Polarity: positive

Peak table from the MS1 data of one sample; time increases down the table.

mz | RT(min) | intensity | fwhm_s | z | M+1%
286.141 | 2.17 | 3.0e3 | 2 | - | -
431.536 | 2.17 | 2.5e3 | 3 | 3 | 66
506.861 | 2.18 | 9.9e3 | 2 | - | -
422.219 | 2.18 | 9.8e3 | 2 | 3 | 45
267.169 | 2.18 | 7.3e3 | 1 | 2 | 29
422.052 | 2.18 | 6.8e3 | 2 | 3 | 102
633.323 | 2.18 | 6.7e3 | 2 | - | -
642.307 | 2.18 | 5.3e3 | 2 | - | -
533.330 | 2.18 | 4.5e3 | 2 | - | -
642.056 | 2.18 | 3.6e3 | 2 | 2 | 108
507.060 | 2.18 | 3.5e3 | 2 | - | -
350.224 | 2.18 | 2.9e3 | 2 | 2 | 40
514.249 | 2.18 | 2.8e3 | 2 | - | -
843.091 | 2.18 | 2.7e3 | 2 | 3 | 123
513.848 | 2.18 | 2.6e3 | 2 | - | -
633.573 | 2.18 | 2.6e3 | 3 | - | -
218.974 | 2.18 | 2.5e3 | 5 | - | -
274.965 | 2.18 | 4.2e3 | 8 | - | -
514.051 | 2.18 | 3.1e3 | 2 | - | -
241.995 | 2.18 | 2.6e3 | 3 | - | -
239.969 | 2.19 | 7.6e3 | 5 | - | -
272.169 | 2.19 | 6.5e3 | 3 | - | -
442.277 | 2.19 | 2.2e3 | 3 | - | -
257.979 | 2.20 | 1.1e4 | 10 | - | -
207.113 | 2.20 | 6.6e3 | 2 | - | -
558.706 | 2.20 | 4.8e3 | 1 | 2 | 49
630.734 | 2.20 | 3.6e3 | 2 | 2 | 62
616.736 | 2.20 | 3.3e3 | 3 | - | -
258.133 | 2.20 | 3.0e3 | 10 | - | -
601.195 | 2.20 | 2.6e3 | 2 | - | -
411.493 | 2.20 | 2.5e3 | 2 | - | -
588.225 | 2.20 | 2.2e3 | 2 | 2 | 67
544.706 | 2.20 | 2.1e3 | 2 | 2 | 65
597.762 | 2.20 | 5.3e3 | 2 | 2 | 49
331.506 | 2.20 | 4.2e3 | 2 | 3 | 71
569.249 | 2.20 | 3.7e3 | 2 | 1 | 19
496.759 | 2.20 | 2.4e3 | 2 | - | -
336.630 | 2.20 | 2.4e3 | 2 | - | -
331.839 | 2.21 | 2.7e3 | 2 | 3 | 48
231.907 | 2.21 | 4.1e3 | 9 | - | -
456.900 | 2.21 | 2.0e3 | 2 | 3 | 76
271.916 | 2.22 | 3.5e3 | 14 | - | -
218.977 | 2.22 | 2.5e3 | 7 | - | -
366.209 | 2.22 | 2.3e3 | 3 | - | -
339.069 | 2.22 | 2.2e3 | 85 | - | -
386.703 | 2.22 | 8.4e3 | 2 | 2 | 41
524.755 | 2.22 | 3.1e3 | 2 | - | -
118.123 | 2.23 | 6.4e3 | 23 | - | -
345.211 | 2.23 | 3.4e3 | 2 | 2 | 30
254.138 | 2.23 | 2.4e3 | 2 | - | -
417.244 | 2.23 | 2.2e3 | 2 | - | -
275.107 | 2.23 | 2.1e3 | 2 | - | -
217.101 | 2.23 | 2.5e3 | 4 | - | -
302.926 | 2.23 | 2.1e3 | 113 | - | -
430.702 | 2.24 | 4.8e3 | 2 | - | -
365.212 | 2.24 | 4.5e3 | 3 | - | -
485.360 | 2.24 | 4.2e3 | 2 | 1 | 36
394.718 | 2.24 | 2.1e3 | 2 | - | -
600.798 | 2.24 | 5.0e3 | 2 | - | -
600.547 | 2.24 | 4.0e3 | 2 | 2 | 92
391.187 | 2.24 | 3.1e3 | 1 | 2 | 37
241.995 | 2.24 | 2.8e3 | 2 | - | -
610.767 | 2.25 | 6.5e3 | 2 | 2 | 56
405.509 | 2.25 | 5.8e3 | 2 | 3 | 54
664.248 | 2.25 | 4.7e3 | 2 | 2 | 61
607.759 | 2.25 | 4.0e3 | 2 | 2 | 54
618.751 | 2.25 | 3.5e3 | 2 | 2 | 52
661.235 | 2.25 | 3.4e3 | 3 | - | -
599.774 | 2.25 | 2.3e3 | 2 | 2 | 76
613.775 | 2.26 | 3.0e3 | 2 | 2 | 58
391.227 | 2.26 | 2.6e3 | 2 | 3 | 51
457.909 | 2.26 | 2.1e3 | 3 | 3 | 81
136.062 | 2.27 | 8.0e3 | 6 | 1 | 7
320.079 | 2.27 | 3.2e3 | 6 | - | -
360.019 | 2.27 | 3.0e3 | 5 | - | -
326.097 | 2.28 | 1.2e4 | 2 | - | -
309.696 | 2.28 | 8.4e3 | 2 | 2 | 33
373.724 | 2.28 | 5.8e3 | 2 | 2 | 40
304.114 | 2.28 | 5.1e3 | 2 | 1 | 18
428.260 | 2.28 | 4.4e3 | 2 | - | -
435.215 | 2.28 | 3.5e3 | 2 | 1 | 39
618.382 | 2.28 | 2.6e3 | 2 | 1 | 34
575.277 | 2.28 | 2.1e3 | 3 | - | -
462.225 | 2.28 | 2.1e3 | 2 | 2 | 44
214.637 | 2.28 | 2.6e3 | 3 | - | -
490.775 | 2.28 | 2.5e3 | 2 | - | -
604.285 | 2.28 | 2.4e3 | 2 | 2 | 66
327.524 | 2.29 | 4.5e3 | 2 | - | -
257.979 | 2.29 | 1.1e4 | 16 | - | -
543.955 | 2.29 | 8.6e3 | 2 | 3 | 86
308.193 | 2.29 | 6.3e3 | 3 | 2 | 25
560.771 | 2.29 | 6.3e3 | 2 | 2 | 58
500.924 | 2.29 | 3.6e3 | 2 | 3 | 79
419.886 | 2.29 | 3.2e3 | 2 | 3 | 52
171.993 | 2.29 | 3.1e3 | 38 | - | -
534.607 | 2.29 | 2.8e3 | 2 | 3 | 72
357.640 | 2.29 | 2.3e3 | 2 | - | -
286.179 | 2.29 | 2.2e3 | 2 | - | -
201.112 | 2.30 | 3.3e3 | 2 | - | -
582.754 | 2.30 | 2.8e3 | 3 | 2 | 68
418.711 | 2.30 | 2.3e3 | 3 | - | -
308.959 | 2.30 | 2.0e3 | 3 | - | -
239.149 | 2.30 | 1.2e4 | 3 | 1 | 11
230.138 | 2.31 | 4.3e3 | 3 | - | -
396.889 | 2.31 | 3.8e3 | 2 | 3 | 54
353.219 | 2.31 | 3.2e3 | 4 | - | -
439.223 | 2.31 | 2.3e3 | 2 | - | -
239.966 | 2.31 | 7.5e3 | 7 | - | -
231.907 | 2.31 | 4.1e3 | 6 | - | -
569.320 | 2.32 | 4.3e3 | 2 | - | -
282.907 | 2.32 | 3.3e3 | 11 | - | -
569.067 | 2.32 | 2.7e3 | 2 | 2 | 104
551.561 | 2.32 | 2.6e3 | 2 | 2 | 36
551.310 | 2.32 | 2.0e3 | 2 | 2 | 82
634.339 | 2.32 | 2.4e3 | 3 | - | -
351.201 | 2.32 | 2.4e3 | 2 | 2 | 45
401.249 | 2.33 | 5.9e3 | 3 | 3 | 71
634.843 | 2.33 | 3.2e3 | 2 | 2 | 50
479.048 | 2.33 | 3.0e3 | 3 | - | -
448.240 | 2.33 | 2.2e3 | 2 | - | -
346.223 | 2.33 | 9.8e3 | 2 | 1 | 16
425.726 | 2.33 | 3.6e3 | 2 | 2 | 51
479.251 | 2.33 | 3.6e3 | 2 | - | -
229.152 | 2.33 | 3.1e3 | 2 | - | -
370.542 | 2.33 | 2.2e3 | 2 | - | -
479.449 | 2.33 | 2.2e3 | 3 | - | -
447.990 | 2.33 | 2.1e3 | 2 | - | -
430.729 | 2.34 | 6.1e3 | 2 | 2 | 47
435.241 | 2.34 | 5.2e3 | 3 | 2 | 29
302.199 | 2.34 | 2.2e3 | 1 | - | -
170.060 | 2.34 | 1.2e4 | 2 | - | -
289.049 | 2.34 | 1.0e4 | 2 | - | -
159.092 | 2.34 | 8.5e3 | 2 | - | -
117.058 | 2.34 | 6.4e3 | 2 | - | -
132.081 | 2.34 | 6.2e3 | 2 | - | -
115.055 | 2.34 | 5.6e3 | 2 | - | -
306.038 | 2.34 | 4.9e3 | 2 | - | -
130.065 | 2.34 | 4.8e3 | 2 | - | -
622.327 | 2.34 | 4.5e3 | 3 | 2 | 39
373.001 | 2.34 | 4.4e3 | 2 | - | -
142.064 | 2.34 | 4.3e3 | 2 | - | -
227.081 | 2.34 | 4.1e3 | 2 | - | -
622.073 | 2.34 | 3.2e3 | 3 | 2 | 115
284.071 | 2.34 | 3.0e3 | 2 | - | -
302.083 | 2.35 | 2.7e3 | 3 | - | -
472.252 | 2.35 | 4.7e3 | 3 | - | -
258.130 | 2.35 | 2.8e3 | 6 | - | -
590.311 | 2.36 | 1.2e4 | 3 | - | -
567.089 | 2.36 | 1.0e4 | 3 | - | -
590.062 | 2.36 | 8.9e3 | 2 | 2 | 80
567.291 | 2.36 | 6.5e3 | 2 | - | -
529.280 | 2.36 | 5.4e3 | 2 | - | -
472.450 | 2.36 | 4.9e3 | 2 | - | -
574.480 | 2.36 | 4.5e3 | 3 | - | -
590.812 | 2.36 | 3.7e3 | 3 | - | -
472.649 | 2.36 | 3.3e3 | 3 | - | -
471.051 | 2.36 | 3.3e3 | 2 | - | -
547.634 | 2.36 | 3.1e3 | 2 | 3 | 78
705.030 | 2.36 | 2.9e3 | 3 | 3 | 122
594.806 | 2.36 | 2.8e3 | 2 | 2 | 53
366.690 | 2.36 | 2.8e3 | 2 | - | -
567.490 | 2.36 | 2.7e3 | 2 | - | -
599.800 | 2.36 | 2.7e3 | 2 | 2 | 50
471.249 | 2.36 | 2.4e3 | 3 | - | -
599.547 | 2.36 | 2.2e3 | 3 | 2 | 69
682.097 | 2.36 | 2.2e3 | 2 | - | -
480.241 | 2.36 | 2.0e3 | 2 | - | -
708.108 | 2.37 | 1.3e4 | 2 | 2 | 119
566.689 | 2.37 | 8.9e3 | 2 | - | -
70.013 | 2.37 | 5.5e3 | 119 | - | -
717.849 | 2.37 | 5.3e3 | 2 | 2 | 50
529.025 | 2.37 | 4.9e3 | 2 | 2 | 49
574.280 | 2.37 | 3.8e3 | 3 | - | -
574.678 | 2.37 | 3.8e3 | 2 | - | -
274.588 | 2.37 | 3.3e3 | 1 | - | -
588.304 | 2.37 | 3.2e3 | 3 | 2 | 86
717.594 | 2.37 | 3.1e3 | 3 | 2 | 124
529.524 | 2.37 | 3.1e3 | 3 | - | -
470.846 | 2.37 | 2.9e3 | 3 | - | -
574.880 | 2.37 | 2.1e3 | 2 | - | -
386.628 | 2.37 | 5.9e3 | 2 | 2 | 36
588.558 | 2.37 | 3.9e3 | 3 | - | -
466.229 | 2.37 | 2.3e3 | 2 | - | -
239.969 | 2.38 | 7.8e3 | 10 | 1 | 20
734.302 | 2.38 | 5.3e3 | 2 | 1 | 39
568.823 | 2.38 | 2.6e3 | 2 | - | -
352.204 | 2.38 | 2.3e3 | 2 | - | -
302.199 | 2.38 | 2.2e3 | 2 | - | -
441.331 | 2.38 | 8.1e3 | 2 | 1 | 30
551.065 | 2.38 | 4.1e3 | 2 | - | -
550.816 | 2.38 | 2.9e3 | 2 | 2 | 83
569.080 | 2.38 | 2.0e3 | 2 | - | -
472.909 | 2.39 | 1.1e4 | 2 | 3 | 78
221.169 | 2.39 | 5.7e3 | 3 | 2 | 21
114.091 | 2.39 | 4.4e3 | 2 | - | -
485.557 | 2.39 | 2.1e3 | 2 | 3 | 87
435.233 | 2.39 | 5.9e3 | 2 | 2 | 42
435.485 | 2.39 | 4.3e3 | 2 | - | -
378.873 | 2.39 | 2.8e3 | 2 | 3 | 53
241.995 | 2.39 | 2.6e3 | 9 | - | -
579.972 | 2.39 | 2.5e3 | 2 | 3 | 81
548.629 | 2.40 | 5.1e3 | 2 | 3 | 79
371.625 | 2.40 | 2.4e3 | 2 | - | -
438.255 | 2.40 | 2.1e3 | 2 | - | -
704.296 | 2.40 | 2.1e3 | 2 | - | -
692.044 | 2.40 | 3.9e3 | 2 | 3 | 101
406.886 | 2.41 | 2.5e3 | 3 | 3 | 61
431.195 | 2.41 | 2.4e3 | 2 | - | -
618.812 | 2.41 | 2.0e3 | 3 | - | -
301.076 | 2.41 | 2.5e3 | 31 | - | -
281.113 | 2.41 | 2.2e3 | 3 | - | -
505.237 | 2.41 | 2.1e3 | 2 | - | -
618.559 | 2.41 | 2.0e3 | 2 | 2 | 84
488.727 | 2.42 | 2.5e3 | 2 | - | -
261.143 | 2.42 | 6.8e3 | 2 | - | -
513.253 | 2.42 | 4.4e3 | 2 | 2 | 40
171.993 | 2.42 | 3.1e3 | 38 | - | -
425.562 | 2.42 | 2.3e3 | 2 | 3 | 67
329.129 | 2.42 | 2.2e3 | 3 | - | -
676.336 | 2.43 | 1.0e4 | 2 | 2 | 47
676.084 | 2.43 | 7.2e3 | 3 | 2 | 124
685.824 | 2.43 | 3.0e3 | 2 | - | -
558.288 | 2.43 | 5.3e3 | 3 | 2 | 39
696.346 | 2.43 | 5.1e3 | 2 | 2 | 74
558.036 | 2.43 | 4.8e3 | 3 | 2 | 74
477.218 | 2.43 | 3.6e3 | 3 | 3 | 68
713.370 | 2.44 | 6.5e3 | 2 | 2 | 69
488.567 | 2.44 | 5.0e3 | 2 | 3 | 71
533.866 | 2.44 | 3.3e3 | 2 | - | -
366.676 | 2.44 | 2.8e3 | 2 | - | -
321.131 | 2.44 | 2.7e3 | 2 | - | -
300.202 | 2.44 | 2.4e3 | 2 | - | -
366.926 | 2.44 | 2.3e3 | 2 | - | -
580.301 | 2.44 | 3.2e3 | 2 | 2 | 50
667.078 | 2.44 | 2.9e3 | 3 | 2 | 57
533.666 | 2.44 | 2.5e3 | 2 | - | -
627.327 | 2.44 | 2.4e3 | 2 | 2 | 71
666.827 | 2.44 | 2.3e3 | 3 | 2 | 104
534.066 | 2.44 | 2.2e3 | 2 | - | -
743.709 | 2.44 | 2.0e3 | 4 | 3 | 118
155.154 | 2.45 | 4.5e3 | 2 | - | -
526.935 | 2.45 | 2.8e3 | 2 | 3 | 104
230.889 | 2.45 | 2.6e3 | 32 | - | -
346.686 | 2.45 | 2.5e3 | 2 | 2 | 39
504.932 | 2.45 | 2.5e3 | 3 | 3 | 90
451.233 | 2.45 | 2.3e3 | 2 | - | -
458.548 | 2.46 | 1.2e4 | 1 | - | -
471.198 | 2.46 | 7.0e3 | 1 | 3 | 72
316.211 | 2.46 | 4.9e3 | 2 | 1 | 22
706.293 | 2.46 | 2.6e3 | 2 | - | -
622.312 | 2.46 | 2.2e3 | 3 | 2 | 70
361.677 | 2.46 | 2.0e3 | 2 | - | -
688.320 | 2.46 | 3.6e3 | 1 | - | -
236.992 | 2.46 | 2.7e3 | 4 | - | -
256.954 | 2.46 | 2.6e3 | 34 | - | -
452.544 | 2.46 | 2.6e3 | 2 | 3 | 75
201.110 | 2.46 | 2.5e3 | 2 | - | -
168.023 | 2.46 | 2.3e3 | 28 | - | -
245.917 | 2.46 | 2.1e3 | 4 | - | -
275.990 | 2.46 | 2.0e3 | 3 | - | -
455.999 | 2.47 | 2.4e3 | 2 | - | -
455.748 | 2.47 | 2.2e3 | 2 | 2 | 69
231.907 | 2.48 | 4.6e3 | 3 | - | -
451.257 | 2.48 | 3.1e3 | 2 | - | -
301.119 | 2.48 | 8.7e3 | 4 | 1 | 14
471.233 | 2.48 | 8.0e3 | 2 | 3 | 77
353.677 | 2.48 | 4.7e3 | 2 | 2 | 39
691.383 | 2.48 | 4.0e3 | 2 | 3 | 105
706.342 | 2.48 | 3.8e3 | 2 | 2 | 68
637.839 | 2.48 | 3.8e3 | 2 | 2 | 55
353.929 | 2.48 | 3.7e3 | 2 | - | -
282.907 | 2.48 | 3.4e3 | 9 | - | -
271.920 | 2.48 | 3.3e3 | 3 | - | -
464.271 | 2.48 | 2.1e3 | 3 | 2 | 59
698.358 | 2.48 | 2.0e3 | 2 | - | -
384.772 | 2.49 | 7.1e3 | 2 | 2 | 47
370.209 | 2.49 | 5.9e3 | 2 | 3 | 65
554.808 | 2.49 | 4.8e3 | 2 | 2 | 54
274.965 | 2.49 | 4.2e3 | 57 | - | -
760.880 | 2.50 | 1.0e4 | 2 | 2 | 77
520.239 | 2.50 | 9.4e3 | 2 | 3 | 77
213.983 | 2.50 | 5.1e3 | 2 | - | -
779.853 | 2.50 | 4.1e3 | 3 | 2 | 86
490.778 | 2.50 | 3.6e3 | 2 | 2 | 64
771.871 | 2.50 | 3.0e3 | 2 | 2 | 88
341.926 | 2.50 | 2.6e3 | 2 | - | -
532.889 | 2.50 | 2.3e3 | 2 | 3 | 87
379.709 | 2.51 | 8.3e3 | 2 | - | -
258.130 | 2.51 | 2.9e3 | 10 | - | -
398.684 | 2.51 | 2.6e3 | 2 | - | -
388.153 | 2.51 | 2.1e3 | 3 | - | -
501.771 | 2.51 | 4.4e3 | 2 | 1 | 18
391.555 | 2.51 | 4.3e3 | 3 | 3 | 76
586.823 | 2.51 | 3.3e3 | 2 | - | -
280.101 | 2.52 | 1.1e4 | 2 | - | -
88.023 | 2.52 | 8.5e3 | 1 | - | -
605.803 | 2.52 | 7.0e3 | 1 | - | -
375.207 | 2.52 | 6.6e3 | 2 | - | -
120.082 | 2.52 | 6.4e3 | 2 | - | -
445.235 | 2.52 | 6.0e3 | 2 | - | -
100.113 | 2.52 | 5.6e3 | 1 | - | -
101.950 | 2.52 | 4.6e3 | 2 | - | -
204.889 | 2.52 | 2.4e3 | 117 | - | -
275.984 | 2.52 | 2.1e3 | 4 | - | -
401.231 | 2.52 | 3.0e3 | 3 | 2 | 48
391.726 | 2.52 | 2.2e3 | 2 | - | -
146.029 | 2.52 | 2.2e3 | 92 | - | -
585.375 | 2.53 | 1.2e4 | 2 | 1 | 27
239.969 | 2.53 | 9.0e3 | 6 | - | -
429.203 | 2.53 | 5.4e3 | 3 | 1 | 18
293.191 | 2.53 | 3.5e3 | 2 | - | -
695.350 | 2.53 | 2.8e3 | 3 | 2 | 57
510.583 | 2.54 | 1.0e4 | 2 | 3 | 82
556.483 | 2.54 | 3.9e3 | 2 | - | -
695.095 | 2.54 | 2.4e3 | 2 | 2 | 111
556.683 | 2.54 | 2.2e3 | 3 | - | -
295.127 | 2.54 | 2.1e3 | 1 | - | -
271.916 | 2.54 | 3.6e3 | 4 | - | -
195.087 | 2.54 | 2.4e3 | 2 | - | -
361.198 | 2.54 | 2.2e3 | 2 | - | -
130.158 | 2.55 | 6.8e3 | 3 | - | -
186.036 | 2.55 | 2.8e3 | 148 | - | -
820.901 | 2.55 | 2.2e3 | 2 | 2 | 67
588.776 | 2.56 | 4.8e3 | 2 | 2 | 38
416.219 | 2.56 | 4.7e3 | 2 | 3 | 64
588.526 | 2.56 | 3.2e3 | 2 | 2 | 88
365.157 | 2.56 | 3.0e3 | 3 | - | -
689.343 | 2.56 | 2.7e3 | 2 | - | -
623.825 | 2.56 | 2.6e3 | 3 | 2 | 77
364.148 | 2.56 | 2.4e3 | 3 | - | -
374.207 | 2.56 | 2.4e3 | 3 | - | -
455.753 | 2.56 | 2.3e3 | 2 | 2 | 64
279.133 | 2.57 | 6.7e3 | 1 | - | -
384.237 | 2.57 | 2.4e3 | 3 | - | -
256.951 | 2.57 | 2.3e3 | 5 | - | -
256.954 | 2.57 | 2.5e3 | 6 | - | -
147.090 | 2.58 | 4.3e3 | 3 | - | -
282.907 | 2.58 | 3.5e3 | 5 | - | -
129.979 | 2.58 | 2.8e3 | 2 | - | -
347.215 | 2.58 | 2.7e3 | 2 | 3 | 74
463.907 | 2.58 | 7.9e3 | 2 | 3 | 80
695.363 | 2.58 | 3.6e3 | 3 | - | -
424.903 | 2.58 | 3.1e3 | 3 | 3 | 62
241.999 | 2.58 | 2.5e3 | 3 | - | -
578.798 | 2.59 | 2.2e3 | 3 | - | -
249.918 | 2.59 | 2.0e3 | 6 | - | -
154.005 | 2.59 | 2.4e3 | 47 | - | -
554.287 | 2.60 | 4.2e3 | 2 | - | -
554.763 | 2.60 | 4.1e3 | 2 | 1 | 34
471.754 | 2.60 | 4.1e3 | 3 | 2 | 71
394.852 | 2.61 | 8.6e3 | 3 | 3 | 54
621.068 | 2.61 | 4.7e3 | 2 | - | -
494.027 | 2.61 | 4.2e3 | 2 | 2 | 57
770.732 | 2.61 | 4.0e3 | 2 | - | -
660.922 | 2.61 | 3.9e3 | 3 | - | -
660.773 | 2.61 | 3.8e3 | 3 | - | -
770.568 | 2.61 | 3.2e3 | 2 | 3 | 101
660.632 | 2.61 | 3.1e3 | 2 | - | -
661.058 | 2.61 | 3.0e3 | 2 | - | -
591.769 | 2.61 | 2.9e3 | 2 | 2 | 54
771.071 | 2.61 | 2.8e3 | 2 | - | -
679.209 | 2.61 | 2.8e3 | 2 | - | -
130.017 | 2.61 | 2.5e3 | 3 | - | -
792.077 | 2.61 | 2.5e3 | 2 | 3 | 72
395.516 | 2.61 | 2.5e3 | 2 | - | -
792.244 | 2.61 | 2.4e3 | 2 | - | -
578.303 | 2.61 | 2.2e3 | 1 | - | -
831.919 | 2.61 | 2.1e3 | 2 | - | -
621.195 | 2.61 | 1.3e4 | 3 | 2 | 67
709.653 | 2.61 | 1.3e4 | 3 | 1 | 40
621.571 | 2.61 | 1.2e4 | 2 | - | -
827.753 | 2.61 | 1.0e4 | 3 | - | -
993.903 | 2.61 | 9.9e3 | 3 | - | -
993.303 | 2.61 | 9.7e3 | 3 | 1 | 34
828.752 | 2.61 | 8.7e3 | 3 | - | -
834.412 | 2.61 | 8.4e3 | 3 | - | -
460.837 | 2.61 | 7.9e3 | 3 | 3 | 70
994.103 | 2.61 | 6.2e3 | 2 | - | -
834.245 | 2.61 | 6.0e3 | 3 | 3 | 121
834.747 | 2.61 | 5.7e3 | 3 | - | -
494.276 | 2.61 | 4.7e3 | 3 | - | -
715.358 | 2.61 | 4.5e3 | 2 | - | -
452.728 | 2.61 | 3.9e3 | 3 | 2 | 58
715.499 | 2.61 | 3.8e3 | 2 | - | -
621.824 | 2.61 | 3.8e3 | 3 | - | -
336.394 | 2.61 | 3.5e3 | 2 | 2 | 35
480.602 | 2.61 | 3.3e3 | 2 | 3 | 80
715.642 | 2.61 | 3.2e3 | 2 | - | -
653.069 | 2.61 | 3.1e3 | 1 | - | -
443.528 | 2.61 | 3.1e3 | 3 | 3 | 47
715.214 | 2.61 | 3.0e3 | 2 | - | -
679.066 | 2.61 | 2.6e3 | 2 | - | -
834.080 | 2.61 | 2.6e3 | 3 | 1 | 81
542.002 | 2.61 | 2.5e3 | 3 | - | -
336.644 | 2.61 | 2.4e3 | 2 | - | -
541.753 | 2.61 | 2.2e3 | 4 | 2 | 85
679.356 | 2.61 | 2.2e3 | 3 | - | -
695.073 | 2.61 | 2.1e3 | 2 | - | -
997.896 | 2.61 | 2.1e3 | 2 | - | -
701.743 | 2.61 | 2.1e3 | 3 | 2 | 81
